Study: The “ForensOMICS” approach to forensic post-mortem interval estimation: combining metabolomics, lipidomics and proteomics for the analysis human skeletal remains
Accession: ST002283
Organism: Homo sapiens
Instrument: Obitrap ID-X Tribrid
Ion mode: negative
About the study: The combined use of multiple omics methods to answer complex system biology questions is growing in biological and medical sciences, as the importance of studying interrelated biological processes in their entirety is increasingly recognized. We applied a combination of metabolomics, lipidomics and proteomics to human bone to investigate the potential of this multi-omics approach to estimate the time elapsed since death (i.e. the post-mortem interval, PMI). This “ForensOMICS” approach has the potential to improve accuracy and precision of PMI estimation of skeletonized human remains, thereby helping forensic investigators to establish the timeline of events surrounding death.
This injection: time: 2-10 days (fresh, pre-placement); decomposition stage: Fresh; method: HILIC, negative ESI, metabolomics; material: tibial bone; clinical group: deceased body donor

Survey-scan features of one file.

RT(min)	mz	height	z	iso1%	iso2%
1.84	571.345	3.9e4	-	-	-
1.84	387.200	3.9e4	-	-	-
1.84	735.065	3.8e4	-	-	-
1.84	688.390	3.8e4	-	-	-
1.84	714.841	3.8e4	-	-	-
1.84	401.924	3.7e4	-	-	-
1.84	758.530	3.6e4	-	-	-
1.84	567.175	3.6e4	-	-	-
1.84	620.843	3.5e4	-	-	-
1.84	398.227	3.5e4	-	-	-
1.84	363.233	3.4e4	-	-	-
1.84	413.216	3.4e4	-	-	-
1.84	455.285	3.4e4	-	-	-
1.84	397.278	3.3e4	-	-	-
1.84	462.877	3.2e4	-	-	-
1.84	509.236	3.1e4	-	-	-
1.85	395.128	9.3e4	-	-	-
1.85	443.285	6.1e4	-	-	-
1.85	493.317	5.5e4	-	-	-
1.85	530.865	5.1e4	-	-	-
1.85	442.892	4.3e4	-	-	-
1.85	445.243	4.2e4	-	-	-
1.85	373.221	4.0e4	-	-	-
1.85	499.188	3.9e4	-	-	-
1.85	598.853	3.8e4	-	-	-
1.85	374.905	3.7e4	-	-	-
1.85	551.195	3.7e4	-	-	-
1.85	511.324	3.4e4	-	-	-
1.86	672.856	1.0e5	-	-	-
1.87	582.878	7.1e4	-	-	-
1.87	808.831	4.5e4	-	-	-
1.87	462.328	3.6e4	-	-	-
1.87	666.840	3.4e4	-	-	-
1.87	361.198	3.4e4	-	-	-
1.88	429.152	4.5e4	-	-	-
1.89	361.165	1.5e5	-	-	-
1.90	665.119	1.2e5	1	34	-
1.90	441.250	1.1e5	1	24	-
1.90	771.542	9.0e4	1	55	27
1.90	801.093	8.2e4	-	-	-
